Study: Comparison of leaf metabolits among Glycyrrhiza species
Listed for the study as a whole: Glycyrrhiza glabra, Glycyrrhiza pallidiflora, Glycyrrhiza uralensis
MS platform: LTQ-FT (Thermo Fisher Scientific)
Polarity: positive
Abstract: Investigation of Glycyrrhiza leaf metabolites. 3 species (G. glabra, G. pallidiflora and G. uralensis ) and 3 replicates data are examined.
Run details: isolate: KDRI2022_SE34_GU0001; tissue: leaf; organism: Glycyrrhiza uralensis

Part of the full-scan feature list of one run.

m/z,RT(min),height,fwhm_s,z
465.233,35.49,4.7e5,9,1
285.170,35.49,1.0e5,9,-
527.247,35.55,4.0e5,7,1
522.292,35.55,3.3e5,7,1
549.125,35.58,4.4e5,8,1
535.145,35.61,1.2e5,6,-
376.038,35.67,2.3e5,15,-
441.174,35.70,1.4e5,9,1
436.218,35.70,1.1e5,9,1
235.181,35.76,1.7e5,6,-
828.295,35.76,1.2e5,8,1
742.293,35.79,1.3e5,8,1
811.268,35.79,1.3e5,8,1
563.213,35.79,1.1e5,8,1
431.134,35.83,2.7e5,5,1
378.036,35.83,2.5e5,37,-
376.038,35.83,2.4e5,21,-
810.357,35.83,1.0e5,7,1
482.260,35.83,9.8e4,7,-
1119.562,35.86,1.6e5,7,1
235.181,35.90,2.1e5,5,-
549.125,35.90,1.4e5,7,1
632.228,35.90,1.1e5,7,1
491.119,35.95,1.1e5,8,1
235.181,35.97,2.0e5,36,1
565.120,35.97,1.3e5,8,1
634.244,35.97,1.2e5,7,1
724.356,35.97,1.0e5,7,1
1058.411,35.99,1.0e5,7,1
896.357,36.09,1.1e5,8,1
811.268,36.11,2.8e5,7,1
828.294,36.11,2.5e5,7,1
833.250,36.11,1.7e5,7,1
235.181,36.18,2.0e5,6,-
631.203,36.18,1.3e5,7,1
985.467,36.18,1.1e5,8,1
1058.410,36.23,2.2e5,8,1
879.330,36.23,1.1e5,8,1
527.247,36.28,4.3e5,9,1
522.292,36.28,2.8e5,8,1
487.254,36.28,2.1e5,8,-
505.265,36.28,1.4e5,9,-
854.440,36.31,2.6e5,6,1
859.395,36.31,2.0e5,8,1
642.261,36.31,2.0e5,7,1
647.217,36.31,1.5e5,7,1
819.403,36.34,1.0e5,8,1
430.171,36.36,1.0e6,5,1
435.127,36.38,6.7e5,9,-
842.310,36.38,5.5e5,8,1
847.266,36.38,4.0e5,7,1
376.038,36.38,2.3e5,22,-
825.283,36.38,1.3e5,5,1
430.158,36.38,1.3e5,8,1
842.261,36.38,1.3e5,7,1
497.114,36.38,1.1e5,7,1
435.113,36.38,1.1e5,9,1
1144.411,36.40,1.1e5,8,1
235.181,36.43,1.9e5,8,-
579.135,36.47,1.6e5,8,1
398.197,36.49,2.7e5,7,1
235.181,36.58,2.2e5,24,-
605.187,36.58,9.9e4,9,1
378.036,36.60,2.5e5,50,-
531.114,36.63,1.5e6,8,1
531.095,36.63,1.9e5,8,1
553.096,36.63,1.8e5,8,1
1061.222,36.63,1.1e5,6,1
235.181,36.67,2.0e5,6,-
810.417,36.70,1.2e5,22,1
376.038,36.72,2.5e5,20,-
702.307,36.78,3.7e5,7,1
870.436,36.78,3.7e5,9,1
875.391,36.78,3.4e5,7,1
547.145,36.78,3.1e5,6,1
235.181,36.78,2.1e5,6,1
835.398,36.78,1.0e5,7,1
1125.411,36.80,1.1e5,13,1
517.134,36.82,4.6e6,10,1
1033.264,36.82,1.3e6,8,1
517.117,36.82,8.7e5,10,1
539.117,36.82,4.1e5,11,1
1033.191,36.82,1.9e5,7,1
269.081,36.82,1.6e5,7,1
258.567,36.82,1.6e5,7,-
258.562,36.82,1.0e5,8,2
1055.247,36.84,2.6e5,8,1
928.341,36.86,1.2e5,7,1
258.568,36.86,1.0e5,10,2
412.212,36.89,2.8e5,8,-
702.307,36.98,4.1e5,8,1
483.221,37.00,1.0e5,8,1
235.181,37.07,1.9e5,17,-
891.386,37.21,2.7e5,8,1
886.431,37.21,2.6e5,8,1
376.038,37.21,2.2e5,19,-
833.383,37.21,1.1e5,8,1
702.308,37.27,3.4e5,9,1
378.036,37.27,2.5e5,8,-
609.282,37.36,2.9e5,342,-
376.040,37.36,2.5e5,6,1
235.181,37.36,2.0e5,17,1
380.033,37.36,9.9e4,80,-
468.275,37.43,9.6e5,11,1
468.260,37.43,1.3e5,10,1
718.302,37.43,1.2e5,10,1
1245.595,37.45,1.2e5,8,1
378.036,37.48,2.4e5,15,-
1231.615,37.48,1.3e5,7,1
700.291,37.50,5.4e5,7,1
394.207,37.52,3.1e5,13,1
770.382,37.52,1.4e5,7,1
775.338,37.52,1.2e5,7,1
484.270,37.55,3.5e5,14,1
376.038,37.64,2.2e5,26,1
482.291,37.66,1.5e6,9,1
482.274,37.66,2.0e5,9,1
452.280,37.69,9.2e5,7,1
452.266,37.69,1.5e5,7,1
692.387,37.71,8.1e5,9,1
639.339,37.71,7.1e5,10,1
697.342,37.71,6.4e5,10,1
692.354,37.71,1.2e5,10,1
697.308,37.71,9.9e4,10,1
702.307,37.77,2.4e5,9,1
729.369,37.77,2.1e5,10,1
724.413,37.77,1.9e5,10,1
536.177,37.81,1.0e5,8,1
498.286,37.83,3.2e5,8,1
287.055,37.90,1.3e5,8,1
482.291,37.92,5.6e5,8,1
464.280,37.97,2.0e5,7,1
235.181,37.97,1.9e5,11,1
376.040,38.01,2.4e5,6,1
466.296,38.04,9.3e5,8,1
610.285,38.04,1.4e5,97,-
466.280,38.06,1.3e5,8,1
810.417,38.06,1.3e5,94,-
376.038,38.08,2.4e5,13,1
498.286,38.08,1.6e5,8,1
235.181,38.11,2.1e5,29,1
376.040,38.13,2.4e5,6,1
702.273,38.18,7.3e5,9,1
839.409,38.18,1.2e5,9,1
351.144,38.18,1.1e5,6,2
718.302,38.18,1.1e5,20,1
702.307,38.20,3.1e6,9,1
700.291,38.20,1.0e5,10,1
468.275,38.23,1.6e5,9,1
533.130,38.25,2.1e5,9,1
1392.658,38.25,1.4e5,7,1
713.337,38.27,1.0e6,9,1
708.381,38.27,1.0e6,9,1
655.334,38.27,5.1e5,9,1
673.344,38.27,3.0e5,8,1
713.302,38.27,2.0e5,9,1
708.347,38.27,1.8e5,9,1
1123.681,38.27,1.5e5,93,1
637.323,38.27,1.3e5,8,1
708.399,38.30,1.1e5,8,1
740.408,38.33,1.6e5,10,1
745.363,38.33,1.5e5,11,1
376.038,38.35,1.9e5,14,-
318.069,38.41,1.9e5,6,-
317.066,38.45,2.4e6,11,1
652.099,38.45,1.4e5,9,2
317.059,38.47,5.5e5,9,1
482.291,38.47,2.1e5,8,1
533.166,38.47,1.7e5,9,1
702.307,38.52,7.6e5,8,1
702.273,38.52,1.4e5,8,1
318.070,38.54,2.3e5,5,1
466.296,38.54,9.9e4,7,1
235.181,38.65,1.6e5,5,-
376.038,38.68,2.0e5,8,-
810.919,38.68,1.1e5,66,-
724.377,38.80,5.5e5,10,1
729.332,38.80,4.4e5,10,1
671.328,38.80,2.4e5,10,1
724.341,38.80,1.4e5,10,1
726.392,38.80,1.0e5,9,1
729.296,38.80,1.0e5,10,1
823.413,38.83,2.1e5,10,1
808.471,38.83,9.9e4,14,1
813.426,38.83,9.8e4,14,1
502.227,38.99,1.8e5,8,1
450.264,39.03,1.4e5,10,1
376.038,39.08,2.1e5,63,-
464.280,39.13,1.3e5,17,1
552.208,39.20,1.5e5,8,1
235.181,39.27,2.0e5,35,1
520.343,39.33,4.4e5,8,1
667.331,39.47,1.3e5,10,1
662.376,39.47,1.1e5,10,1
381.206,39.59,6.1e5,7,1
416.243,39.59,1.3e5,7,1
814.455,39.61,2.2e5,8,1
819.410,39.61,1.1e5,8,1
381.196,39.61,1.0e5,8,1
534.358,39.63,4.4e5,8,1
464.280,39.68,1.9e5,10,1
383.149,39.77,1.2e5,9,1
957.508,39.85,2.6e5,9,1
235.181,39.90,1.6e5,6,1
675.268,39.95,1.6e5,10,1
315.159,39.95,1.1e5,10,1
952.513,39.97,1.3e5,19,1
957.469,39.97,1.2e5,20,1
315.159,40.00,1.6e5,9,1
301.071,40.00,1.1e5,10,1
376.038,40.07,1.8e5,7,-
317.066,40.07,1.2e5,9,-
943.529,40.09,2.0e5,10,1
235.181,40.16,1.8e5,47,-
553.299,40.25,1.4e5,10,1
513.306,40.25,1.1e5,8,1
376.038,40.28,2.1e5,14,-
968.509,40.33,1.3e5,13,1
235.181,40.35,1.8e5,31,1
401.123,40.35,1.5e5,4,1
378.036,40.37,2.0e5,31,-
376.038,40.44,1.8e5,7,1
825.429,40.49,1.3e5,10,1
520.343,40.56,1.4e5,7,1
371.113,40.58,2.0e5,8,1
235.181,40.61,1.5e5,5,-
331.079,40.63,1.1e5,12,-
331.081,40.65,8.4e5,11,1
331.074,40.65,2.1e5,11,1
693.347,40.65,1.3e5,13,1
688.392,40.67,1.1e5,15,1
235.181,40.69,1.5e5,13,1
569.294,40.69,1.3e5,11,1
564.339,40.69,1.3e5,9,1
331.083,40.78,2.6e5,4,-
401.123,40.78,2.0e5,4,1
653.312,40.78,1.6e5,8,1
315.159,40.80,4.6e5,8,1
692.386,40.80,9.9e4,18,1
316.163,40.80,9.8e4,8,-
697.342,40.83,1.2e5,15,1
397.201,40.95,1.0e5,11,1
235.181,41.06,1.5e5,10,1
376.039,41.11,1.7e5,30,1
936.519,41.11,1.3e5,19,1
709.343,41.11,1.2e5,13,1
704.387,41.11,9.9e4,11,1
1083.540,41.19,7.0e5,12,1
1083.461,41.19,1.2e5,11,1
269.081,41.19,1.0e5,11,-
373.128,41.27,4.2e5,9,1
399.217,41.27,4.1e5,10,-
416.244,41.30,1.6e5,10,1
941.474,41.30,1.3e5,19,1
1091.544,41.42,1.1e5,10,1
358.137,41.44,7.0e5,6,1
1069.561,41.44,4.6e5,11,1
357.125,41.47,7.9e5,10,1
357.138,41.47,3.8e5,11,1
357.133,41.51,4.8e6,10,1
357.130,41.51,6.3e5,8,1
385.128,41.60,2.7e5,8,1
774.466,41.60,1.3e5,12,1
952.514,41.60,1.2e5,18,1
399.217,41.60,1.0e5,8,-
957.470,41.62,1.0e5,16,1
378.036,41.64,1.6e5,18,-
371.113,41.67,1.3e5,10,1
416.243,41.69,1.1e5,6,-
399.217,41.76,5.5e5,12,1
416.244,41.76,3.3e5,5,1
814.455,41.76,1.9e5,7,1
383.222,41.78,9.1e5,8,1
315.159,41.78,2.0e5,11,1
259.097,41.78,1.0e5,10,-
383.212,41.80,1.5e5,7,1
779.421,41.83,2.4e5,11,1
593.277,41.87,4.3e5,89,1
379.191,41.97,2.9e5,10,1
790.461,42.00,4.5e5,11,1
795.416,42.00,4.1e5,11,1
235.181,42.00,1.4e5,17,1
1039.551,42.07,1.8e5,10,1
694.403,42.10,6.5e5,13,1
699.358,42.10,5.9e5,13,1
677.376,42.10,5.1e5,11,1
659.365,42.10,1.6e5,13,1
694.369,42.10,1.3e5,9,1
1124.685,42.10,1.2e5,62,-
699.324,42.10,1.1e5,9,1
353.269,42.10,1.0e5,11,1
376.039,42.18,1.8e5,14,1
381.207,42.22,1.2e5,6,1
399.217,42.27,3.8e5,23,1
376.038,42.29,1.8e5,20,-
1123.681,42.29,1.8e5,63,-
235.181,42.29,1.7e5,17,1
806.456,42.38,3.8e5,11,1
811.411,42.38,2.9e5,12,1
890.550,42.38,1.0e5,19,1
235.181,42.45,1.2e5,8,1
379.191,42.47,2.8e5,10,1
937.482,42.51,2.6e5,10,1
235.181,42.51,1.3e5,17,1
355.118,42.54,1.4e5,9,1
378.036,42.54,1.3e5,16,-
357.133,42.61,3.7e6,7,1
357.130,42.61,5.4e5,7,1
357.125,42.63,5.9e5,9,1
416.244,42.63,1.5e5,9,1
383.221,42.69,4.8e6,7,1
383.212,42.69,9.0e5,5,1
384.214,42.69,1.4e5,5,1
315.159,42.69,1.0e5,5,1
357.135,42.74,3.7e5,5,-
259.098,42.74,3.6e5,5,1
782.467,42.74,2.0e5,9,-
383.222,42.76,9.0e6,5,-
259.097,42.76,3.6e5,9,1
315.160,42.76,1.3e5,8,-
327.159,42.78,2.7e5,11,1
399.217,42.85,1.5e5,15,-
271.188,42.85,9.8e4,12,1
371.113,42.87,1.5e6,11,1
371.103,42.87,3.0e5,8,1
371.117,42.87,2.0e5,8,1
381.206,42.96,2.0e5,21,1
609.282,42.96,1.8e5,29,1
301.070,43.00,1.3e5,5,1
378.037,43.02,1.2e5,12,-
357.134,43.04,1.7e6,11,1
341.139,43.04,1.1e6,9,1
357.125,43.04,3.5e5,12,1
341.130,43.04,2.6e5,9,1
301.071,43.04,2.2e5,11,1
383.222,43.13,1.7e5,7,-
341.140,43.15,3.4e5,5,-
376.038,43.15,1.3e5,39,-
383.222,43.20,2.6e5,15,1
355.118,43.22,1.6e6,13,1
355.109,43.22,3.9e5,12,1
356.121,43.22,3.6e5,13,-
299.055,43.24,2.9e5,12,1
355.122,43.24,2.0e5,12,1
371.114,43.29,1.0e6,5,1
371.103,43.29,2.2e5,13,-
371.113,43.33,1.1e6,15,1
315.050,43.33,1.3e5,11,1
763.426,43.37,1.6e5,10,1
378.035,43.37,1.4e5,20,1
1123.681,43.44,1.3e5,26,-
378.036,43.44,1.3e5,7,-
385.128,43.49,7.3e5,7,-
235.181,43.51,1.1e5,51,1
774.466,43.57,2.9e5,16,1
779.421,43.59,3.2e5,17,1
378.036,43.59,1.3e5,22,-
376.039,43.59,1.3e5,16,-
341.139,43.62,4.5e5,7,1
386.131,43.66,3.6e5,7,1
385.128,43.73,5.0e6,8,1
329.066,43.75,5.2e5,16,1
329.058,43.81,1.0e5,16,1
385.119,43.84,7.0e5,16,1
791.233,43.84,1.1e5,14,1
383.222,43.95,2.6e6,12,1
327.159,43.95,8.5e5,8,1
383.212,43.95,5.4e5,10,1
327.152,43.95,1.7e5,10,1
327.160,43.99,7.3e5,5,1
609.282,44.14,1.9e5,17,1
782.466,44.19,9.9e4,19,-
384.215,44.30,1.6e5,17,1
383.222,44.32,9.5e6,12,1
327.159,44.32,3.0e5,7,1
259.097,44.32,2.4e5,7,1
315.159,44.32,1.6e5,8,1
384.231,44.34,1.2e5,15,1
383.216,44.36,1.1e6,12,1
383.227,44.36,7.1e5,11,1
327.161,44.36,3.2e5,7,1
259.097,44.36,2.7e5,8,1
315.161,44.36,1.9e5,7,1
383.205,44.36,1.5e5,12,1
341.140,44.41,1.6e5,7,1
367.227,44.41,1.2e5,8,1
383.232,44.41,1.1e5,11,-
341.139,44.45,1.2e5,7,1
442.259,44.48,7.2e5,10,1
447.215,44.48,2.5e5,10,1
376.039,44.48,1.1e5,11,1
442.245,44.48,1.0e5,10,1
451.285,44.50,9.4e5,10,1
871.442,44.50,2.8e5,8,1
866.486,44.50,2.3e5,8,1
451.271,44.50,1.4e5,10,1
451.292,44.50,1.3e5,8,1
779.418,44.52,1.4e5,10,1
775.426,44.67,1.7e5,25,1
378.036,44.67,1.2e5,18,1
